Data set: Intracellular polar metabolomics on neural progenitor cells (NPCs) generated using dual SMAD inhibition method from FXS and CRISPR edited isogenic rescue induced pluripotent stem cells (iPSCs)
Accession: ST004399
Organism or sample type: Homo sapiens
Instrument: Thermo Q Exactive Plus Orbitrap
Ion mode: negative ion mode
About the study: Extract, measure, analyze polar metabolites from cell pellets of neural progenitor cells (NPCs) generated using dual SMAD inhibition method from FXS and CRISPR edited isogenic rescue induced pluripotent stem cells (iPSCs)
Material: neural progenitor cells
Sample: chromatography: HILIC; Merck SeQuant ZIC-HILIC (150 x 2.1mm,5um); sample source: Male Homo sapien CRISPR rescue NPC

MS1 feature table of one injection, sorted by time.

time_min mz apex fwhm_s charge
10.93 191.004 1.6e5 16 -
10.93 134.041 1.1e5 7 -
10.93 111.055 1.0e5 7 -
10.94 371.975 2.9e5 14 -
10.96 442.018 2.6e5 13 1
10.96 293.997 2.4e5 20 -
10.96 190.934 2.0e5 13 -
10.96 290.968 1.1e5 10 -
10.96 338.005 9.3e4 20 -
10.96 300.950 8.3e4 14 -
10.96 82.945 7.4e4 14 -
10.96 522.942 3.7e5 11 1
10.98 191.028 6.4e5 11 -
10.98 91.029 5.8e5 10 -
10.98 90.970 4.8e5 16 -
10.98 402.995 4.0e5 13 1
10.98 107.024 3.2e5 9 -
10.98 108.019 3.1e5 11 -
10.98 191.007 3.0e5 19 -
10.98 162.066 2.9e5 9 -
10.98 124.050 2.7e5 13 -
10.98 450.949 2.1e5 23 1
10.98 191.103 2.0e5 22 -
10.98 493.947 1.8e5 9 2
10.98 160.051 1.7e5 11 -
10.98 146.071 1.6e5 7 -
10.98 138.066 1.5e5 9 -
10.98 602.908 1.3e5 13 -
10.98 191.056 1.3e5 9 -
10.98 123.019 1.3e5 7 -
10.98 188.057 1.1e5 7 -
10.98 133.059 1.1e5 6 -
10.98 178.062 9.7e4 9 -
10.98 183.066 9.1e4 19 -
10.98 111.011 8.8e4 7 -
10.98 152.034 7.4e4 49 -
10.98 147.055 7.4e4 40 -
11.01 95.979 8.4e5 11 -
11.01 118.040 5.2e5 9 -
11.01 157.051 4.6e5 9 -
11.01 130.040 3.6e5 7 -
11.01 230.999 3.0e5 10 -
11.01 212.989 2.7e5 11 -
11.01 147.067 2.3e5 13 -
11.01 392.904 2.2e5 13 -
11.01 172.062 2.2e5 7 -
11.01 187.062 2.0e5 7 -
11.01 133.040 1.8e5 7 -
11.01 146.035 1.7e5 13 -
11.01 144.056 1.7e5 7 -
11.01 213.089 1.6e5 6 -
11.01 119.024 1.2e5 19 -
11.01 542.928 1.1e5 16 1
11.01 150.030 1.1e5 17 -
11.01 174.066 1.1e5 6 -
11.01 108.038 1.1e5 19 -
11.01 210.078 1.0e5 14 -
11.01 132.019 8.9e4 7 -
11.01 119.060 8.8e4 14 -
11.01 155.035 8.6e4 6 -
11.01 122.043 8.0e4 19 -
11.01 212.094 8.0e4 7 -
11.01 156.056 7.6e4 7 -
11.01 199.073 7.4e4 9 -
11.01 185.082 7.2e4 24 -
11.01 142.040 7.2e4 6 -
11.03 96.976 6.1e5 6 -
11.03 147.029 4.3e5 76 -
11.03 130.997 1.7e5 22 -
11.03 126.988 1.5e5 11 -
11.03 252.960 1.5e5 11 -
11.03 88.011 7.6e4 16 -
11.03 156.066 7.2e4 19 -
11.03 254.991 9.3e4 14 -
11.05 484.966 2.3e5 12 -
11.05 421.960 1.0e5 13 2
11.05 166.061 9.0e4 13 -
11.08 124.039 7.9e5 13 1
11.08 143.034 7.1e5 26 -
11.08 113.012 9.8e4 17 -
11.08 171.077 8.2e4 35 -
11.08 241.012 7.7e4 17 -
11.08 678.986 7.6e4 10 -
11.10 191.028 6.2e5 17 -
11.10 168.990 3.7e5 17 -
11.10 259.023 1.5e5 17 -
11.10 194.027 8.9e4 24 -
11.10 81.033 7.5e4 9 -
11.10 158.126 7.2e4 11 -
11.12 157.013 1.5e5 14 -
11.12 360.959 9.8e4 16 1
11.12 250.986 7.9e4 26 -
11.13 360.971 2.5e5 16 1
11.15 124.039 8.4e5 4 -
11.15 262.057 3.1e5 16 1
11.15 175.024 3.1e5 14 -
11.15 205.035 2.6e5 12 -
11.15 244.046 1.8e5 16 -
11.15 236.903 1.3e5 16 -
11.15 94.982 1.0e5 6 -
